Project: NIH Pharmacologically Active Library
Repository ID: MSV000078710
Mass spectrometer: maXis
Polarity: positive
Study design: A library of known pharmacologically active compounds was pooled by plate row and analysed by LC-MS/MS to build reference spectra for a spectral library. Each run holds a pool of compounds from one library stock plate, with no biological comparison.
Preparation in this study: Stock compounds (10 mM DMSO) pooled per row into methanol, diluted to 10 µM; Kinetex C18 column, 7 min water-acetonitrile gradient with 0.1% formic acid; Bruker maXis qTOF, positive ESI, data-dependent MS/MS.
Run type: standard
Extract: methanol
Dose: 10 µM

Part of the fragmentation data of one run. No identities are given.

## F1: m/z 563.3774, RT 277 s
563.373/999
324.842/50
306.853/49
561.628/43
342.982/42
554.303/41
392.832/41
560.807/41
275.905/40
244.870/39

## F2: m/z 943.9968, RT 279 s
944.000/999
230.121/414
689.929/406
588.358/382
437.517/366
445.123/366
453.892/366
174.073/357
675.208/349
416.814/333

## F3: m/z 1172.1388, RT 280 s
251.124/999
252.128/310
85.976/250
943.993/240
862.687/217
178.215/204
250.134/199
283.109/190
250.164/185
945.025/185

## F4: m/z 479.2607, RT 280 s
250.175/999
251.181/308
250.118/142
271.115/130
154.105/127
406.817/127
252.172/120
252.124/115
477.325/112
358.171/110

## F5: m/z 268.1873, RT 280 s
198.122/999
129.065/535
143.073/518
184.114/446
191.916/437
127.014/428
171.016/428
194.906/419
163.058/410
219.083/410

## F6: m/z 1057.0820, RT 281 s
943.993/999
250.171/696
435.280/539
485.003/460
838.711/460
776.525/450
231.049/441
251.180/411
136.071/392
754.628/353

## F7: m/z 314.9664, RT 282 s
152.013/999
184.003/541
314.966/404
154.008/290
312.970/285
117.044/230
185.001/199
185.117/191
128.014/185
289.888/165

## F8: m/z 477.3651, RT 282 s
250.176/999
251.178/249
401.739/113
204.881/103
220.173/103
338.870/103
295.866/97
147.084/92
475.327/90
284.172/88

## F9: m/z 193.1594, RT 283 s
133.032/999
121.091/850
149.062/829
181.061/829
135.095/808
187.007/659
91.053/638
96.899/638

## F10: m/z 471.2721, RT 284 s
247.128/999
250.177/674
251.180/244
266.141/224
368.369/193
412.272/190
159.049/176
165.085/173
327.992/173
232.920/149

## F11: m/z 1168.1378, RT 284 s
247.126/999
943.994/334
248.133/213
881.137/153
404.673/150
578.216/141
843.752/141
251.132/135
944.085/135
890.057/127

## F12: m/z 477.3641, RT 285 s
250.175/999
251.180/556
213.974/198
202.116/194
317.867/177
274.123/167
252.178/160
315.024/157
111.019/153
134.986/153

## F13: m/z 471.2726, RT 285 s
247.128/999
250.180/473
189.047/381
194.184/381
216.123/368
284.082/355
337.852/348
222.917/296
134.998/270
250.150/270

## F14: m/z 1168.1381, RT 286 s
247.130/999
214.044/277
943.983/273
106.879/264
943.618/233
184.038/207
251.124/207
247.081/202
512.796/194
472.807/189

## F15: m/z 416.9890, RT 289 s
158.975/999
160.972/611
122.999/126
118.841/124
294.829/115
124.008/112
59.925/106
93.062/101
51.923/93
55.060/91

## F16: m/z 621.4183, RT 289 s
621.419/999
133.987/132
259.004/118
203.965/113
309.925/105
466.776/103
539.761/93
280.887/91
564.741/91
222.875/89

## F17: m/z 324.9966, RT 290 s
242.026/999
309.968/905
311.968/708
235.924/583
203.107/552
324.993/541
224.146/520
216.023/500
273.991/489
157.989/479

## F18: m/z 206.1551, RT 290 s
107.070/999
122.094/715
156.973/495
170.952/458
176.931/385
123.101/367
105.072/174

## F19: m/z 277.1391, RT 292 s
216.942/999
133.062/468
234.957/432
235.203/432
182.941/405
179.909/396
206.826/396
141.063/351
161.074/315
219.135/306

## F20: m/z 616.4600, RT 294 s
424.468/999
452.815/999
561.378/981
221.072/963
461.023/803
459.199/785
151.111/767
288.916/767
540.070/749
454.774/714

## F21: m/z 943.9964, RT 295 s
259.048/999
490.987/921
158.961/901
403.256/823
699.856/823
245.076/803
276.130/803
441.330/803
526.734/803
626.713/783

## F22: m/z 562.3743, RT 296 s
362.272/999
219.173/810
306.218/304
469.407/299
125.078/281
261.862/276
363.269/270
123.115/264
312.158/258
124.123/253

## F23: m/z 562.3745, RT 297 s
362.255/999
192.998/856
496.089/728
414.375/628
262.142/614
377.907/614
172.046/599
316.930/599
415.855/585
193.128/542

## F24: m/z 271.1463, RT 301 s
95.050/999
159.017/967
147.115/648
139.014/531
105.065/478
170.088/468
184.114/468
185.123/468
226.925/457
169.101/446

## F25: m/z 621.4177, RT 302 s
621.420/999
619.400/612
304.667/339
433.960/309
367.040/303
156.955/279
155.061/272
236.172/272
285.119/272
434.761/248

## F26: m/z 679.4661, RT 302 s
398.995/999
413.108/865
473.170/865
332.829/749
616.882/749
310.118/730
460.732/730
249.093/692
563.710/692
226.946/672

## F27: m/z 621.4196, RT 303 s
619.404/999
515.819/412
399.846/404
308.186/396
274.113/389
315.101/349
431.832/333
449.054/325
158.961/309
367.071/309

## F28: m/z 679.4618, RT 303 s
679.458/999
315.114/113
302.365/103
442.993/72
355.881/67
451.656/63
381.095/62
613.032/61
306.881/58
414.396/58

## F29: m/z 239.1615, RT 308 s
171.104/999
156.076/524
170.095/297
167.072/277
129.068/267
169.098/232
197.910/232
182.121/228
93.067/223
109.100/218

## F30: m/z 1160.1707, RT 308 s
239.159/999
943.995/423
978.925/220
240.159/199
244.098/199
192.087/187
947.012/187
237.182/182
465.860/182
690.065/182

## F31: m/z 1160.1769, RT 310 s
239.162/999
944.002/634
761.215/511
239.094/331
956.216/303
231.085/281
331.755/270
94.883/264
112.910/264
934.856/264

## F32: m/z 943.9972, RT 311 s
943.986/999
410.205/604
323.229/505
226.955/483
562.727/439
679.788/406
395.844/395
440.211/373
709.186/373
517.760/362

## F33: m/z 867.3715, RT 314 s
453.165/999
454.167/239
455.167/130
437.186/79
456.166/56
228.060/47
452.765/45
213.029/44
197.233/44
366.301/44

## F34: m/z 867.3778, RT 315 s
453.166/999
454.169/227
455.166/109
437.187/106
456.160/45
309.788/38
93.907/33
363.252/33
260.971/33
452.405/33

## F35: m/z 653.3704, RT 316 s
437.190/999
438.194/295
439.193/117
468.510/96
496.506/92
437.284/82
537.838/82
327.934/81
438.246/79
264.060/76

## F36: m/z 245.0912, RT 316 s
107.083/999
105.070/666
162.997/508
151.047/425
128.984/375
137.031/358
201.002/350
80.110/341
126.926/341
172.075/333

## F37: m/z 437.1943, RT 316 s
437.190/999
303.121/129
168.015/92
302.700/89
259.096/87
325.140/87
405.349/87
303.816/84
168.041/82
304.125/82

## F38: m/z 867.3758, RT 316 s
453.165/999
437.194/273
454.185/260
454.171/242
645.725/189
455.171/182
335.872/172
139.024/147
395.148/144
425.387/144

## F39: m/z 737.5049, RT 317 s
737.503/999
437.185/237
463.299/173
180.053/142
498.491/142
258.891/111
412.760/111
332.865/106
303.147/103
453.192/100

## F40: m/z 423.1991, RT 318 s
423.195/999
330.386/189
405.153/185
186.917/166
357.802/151
168.992/148
202.104/148
135.079/145
265.102/141
198.176/132

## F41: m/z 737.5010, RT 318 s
737.497/999
139.035/123
329.992/100
273.158/95
730.159/95
538.420/87
425.100/82
392.828/80
193.057/74
327.178/74

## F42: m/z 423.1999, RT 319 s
423.198/999
221.057/269
320.922/269
143.032/264
369.998/264
165.087/259
128.950/254
105.998/248
317.849/248
368.900/248

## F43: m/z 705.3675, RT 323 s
437.191/999
438.194/260
439.189/163
291.162/86
455.721/86
303.182/83
214.883/78
333.869/75
459.805/72
407.440/70

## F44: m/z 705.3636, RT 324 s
437.197/999
438.196/655
291.156/283
439.202/263
515.232/218
182.164/206
498.260/198
185.012/194
290.209/194
437.068/190

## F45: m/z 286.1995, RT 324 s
214.054/999
174.049/516
209.972/500
212.942/436
170.091/420
184.044/420
126.059/396
120.083/389
182.042/389
265.002/380

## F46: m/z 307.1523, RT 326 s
146.821/999
188.103/777
91.053/745
282.999/729
153.000/714
205.043/714
118.943/666
182.034/666
260.004/666
305.300/666

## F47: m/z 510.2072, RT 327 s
374.114/999
400.092/332
249.029/266
375.113/173
126.091/149
148.072/124
388.127/111
384.091/95
390.079/80
408.086/66

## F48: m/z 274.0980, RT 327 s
164.035/999
221.987/757
184.042/462
141.018/439
103.056/409
176.040/401
121.058/379
141.066/379
239.998/363
92.054/356

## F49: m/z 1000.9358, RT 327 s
513.212/999
374.113/851
400.092/359
514.215/283
375.116/138
384.094/94
249.028/81
529.173/57
388.128/55
515.213/55

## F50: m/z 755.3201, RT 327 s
384.095/999
385.096/661
397.085/573
126.091/506
529.178/481
530.181/381
378.109/316
408.089/298
548.188/275
547.187/228

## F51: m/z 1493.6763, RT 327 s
513.210/999
374.116/753
514.214/385
375.115/320
400.092/314
515.217/198
533.191/183
1006.429/160
535.192/157
352.129/150

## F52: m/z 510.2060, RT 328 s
374.111/999
400.097/424
148.073/340
249.028/211
388.126/199
386.100/136
432.742/103
375.111/101
182.040/97
243.874/97

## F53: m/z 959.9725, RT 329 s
437.186/999
557.879/365
847.930/357
482.953/349
496.812/349
289.918/341
600.310/333
134.993/325
385.193/317
535.196/317

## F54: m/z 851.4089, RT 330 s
437.192/999
438.193/251
440.211/116
439.201/92
548.969/83
808.000/82
181.179/79
431.369/77
287.118/72
251.243/68

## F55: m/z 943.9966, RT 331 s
943.994/999
437.193/602
905.682/442
914.762/435
303.154/336
854.010/336
530.153/313
633.644/305
768.365/282
808.032/275

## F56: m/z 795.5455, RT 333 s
795.547/999
410.842/182
469.269/171
262.075/167
323.164/163
410.116/163
590.094/163
121.938/160
374.880/156
435.189/149

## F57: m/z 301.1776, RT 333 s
212.238/999
271.080/659
237.955/582
192.993/571
262.085/571
254.192/494
255.212/494
170.920/483
272.208/472
263.065/450

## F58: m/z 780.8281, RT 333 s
288.010/999
322.983/685
255.032/591
290.012/591
387.884/493
438.894/403
778.827/394
369.878/372
289.018/350
307.953/336

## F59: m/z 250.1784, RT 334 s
140.981/999
106.070/472
144.093/445
129.068/418
148.008/400
163.129/381
190.087/318
218.078/300
247.121/300
121.093/254

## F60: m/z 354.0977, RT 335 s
343.931/999
273.995/341
165.021/274
250.993/210
93.939/180
187.097/164
171.068/154
175.104/154
336.124/154
217.077/147
